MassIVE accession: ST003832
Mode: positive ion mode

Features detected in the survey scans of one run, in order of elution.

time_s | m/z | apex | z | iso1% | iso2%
12 | 162.076 | 5.7e4 | - | - | -
63 | 182.190 | 1.0e5 | - | - | -
85 | 909.544 | 1.2e5 | - | - | -
85 | 862.557 | 9.6e4 | - | - | -
86 | 812.544 | 5.2e5 | 1 | 64 | -
86 | 838.559 | 5.1e5 | 1 | 51 | -
86 | 887.562 | 5.1e5 | 1 | 69 | -
86 | 788.544 | 4.2e5 | 1 | 58 | -
86 | 762.527 | 3.8e5 | 1 | 36 | -
86 | 836.542 | 3.5e5 | 1 | 68 | -
86 | 885.546 | 2.0e5 | 1 | 83 | -
86 | 577.518 | 1.8e5 | - | - | -
86 | 884.543 | 1.4e5 | - | - | -
86 | 599.503 | 1.2e5 | - | - | -
86 | 860.542 | 1.1e5 | - | - | -
86 | 605.549 | 9.2e4 | - | - | -
88 | 886.402 | 4.0e5 | 1 | 73 | -
88 | 351.577 | 3.6e5 | - | - | -
88 | 840.573 | 3.3e5 | 1 | 68 | -
88 | 880.585 | 2.3e5 | 1 | 48 | -
88 | 625.518 | 2.2e5 | - | - | -
88 | 884.613 | 2.2e5 | 1 | 69 | -
88 | 603.534 | 1.5e5 | - | - | -
88 | 776.552 | 1.4e5 | - | - | -
88 | 520.509 | 1.2e5 | - | - | -
88 | 82.954 | 1.1e5 | - | - | -
88 | 100.509 | 1.1e5 | - | - | -
88 | 774.540 | 1.0e5 | - | - | -
88 | 87.839 | 8.1e4 | - | - | -
89 | 774.634 | 4.8e5 | 1 | 60 | -
89 | 663.453 | 3.9e5 | 1 | 37 | -
89 | 885.366 | 3.8e5 | - | - | -
89 | 778.573 | 3.4e5 | 1 | 68 | -
89 | 748.523 | 3.0e5 | - | - | -
89 | 87.175 | 3.0e5 | - | - | -
89 | 864.644 | 2.8e5 | 1 | 69 | -
89 | 882.600 | 2.8e5 | 1 | 71 | -
89 | 749.528 | 2.4e5 | - | - | -
89 | 89.840 | 1.9e5 | - | - | -
89 | 828.552 | 1.6e5 | - | - | -
89 | 660.555 | 1.5e5 | - | - | -
89 | 876.558 | 1.3e5 | - | - | -
89 | 85.170 | 1.1e5 | - | - | -
89 | 80.502 | 1.1e5 | - | - | -
89 | 89.952 | 1.1e5 | - | - | -
89 | 82.731 | 1.0e5 | - | - | -
89 | 480.156 | 9.6e4 | - | - | -
89 | 818.569 | 9.1e4 | - | - | -
89 | 684.554 | 7.6e4 | - | - | -
91 | 822.634 | 5.1e5 | 1 | 60 | -
91 | 861.617 | 4.2e5 | - | - | -
91 | 279.159 | 4.1e5 | - | - | -
91 | 818.604 | 3.9e5 | 1 | 52 | -
91 | 742.536 | 3.8e5 | 1 | 49 | -
91 | 85.398 | 3.7e5 | - | - | -
91 | 684.201 | 3.7e5 | - | - | -
91 | 778.536 | 3.6e5 | 1 | 51 | -
91 | 88.288 | 3.5e5 | - | - | -
91 | 680.478 | 3.4e5 | 1 | 42 | -
91 | 690.540 | 3.3e5 | - | - | -
91 | 526.361 | 3.0e5 | 2 | 50 | -
91 | 700.570 | 3.0e5 | - | - | -
91 | 764.522 | 2.8e5 | 1 | 49 | -
91 | 84.731 | 2.6e5 | - | - | -
91 | 686.200 | 2.6e5 | 1 | 31 | -
91 | 764.556 | 2.5e5 | - | - | -
91 | 85.394 | 2.4e5 | - | - | -
91 | 184.069 | 2.3e5 | - | - | -
91 | 92.956 | 1.9e5 | - | - | -
91 | 92.732 | 1.9e5 | - | - | -
91 | 760.524 | 1.9e5 | - | - | -
91 | 674.285 | 1.9e5 | - | - | -
91 | 722.510 | 1.9e5 | 1 | 66 | -
91 | 88.512 | 1.8e5 | - | - | -
91 | 92.508 | 1.8e5 | - | - | -
91 | 86.727 | 1.8e5 | - | - | -
91 | 886.628 | 1.7e5 | - | - | -
91 | 87.286 | 1.7e5 | - | - | -
91 | 714.542 | 1.7e5 | - | - | -
91 | 758.219 | 1.7e5 | 1 | 77 | 73
91 | 442.289 | 1.7e5 | - | - | -
91 | 690.505 | 1.6e5 | - | - | -
91 | 610.182 | 1.5e5 | - | - | -
91 | 878.568 | 1.4e5 | - | - | -
91 | 85.505 | 1.4e5 | - | - | -
91 | 738.506 | 1.4e5 | 1 | 69 | -
91 | 821.586 | 1.3e5 | - | - | -
91 | 86.065 | 1.3e5 | - | - | -
91 | 846.597 | 1.2e5 | - | - | -
91 | 539.522 | 1.1e5 | - | - | -
91 | 702.212 | 1.1e5 | 3 | 166 | -
91 | 92.284 | 1.1e5 | - | - | -
91 | 825.654 | 1.1e5 | - | - | -
91 | 81.616 | 1.1e5 | - | - | -
91 | 88.624 | 1.0e5 | - | - | -
91 | 82.727 | 1.0e5 | - | - | -
91 | 93.068 | 1.0e5 | - | - | -
91 | 113.132 | 9.5e4 | - | - | -
91 | 890.658 | 9.3e4 | - | - | -
91 | 95.399 | 8.7e4 | - | - | -
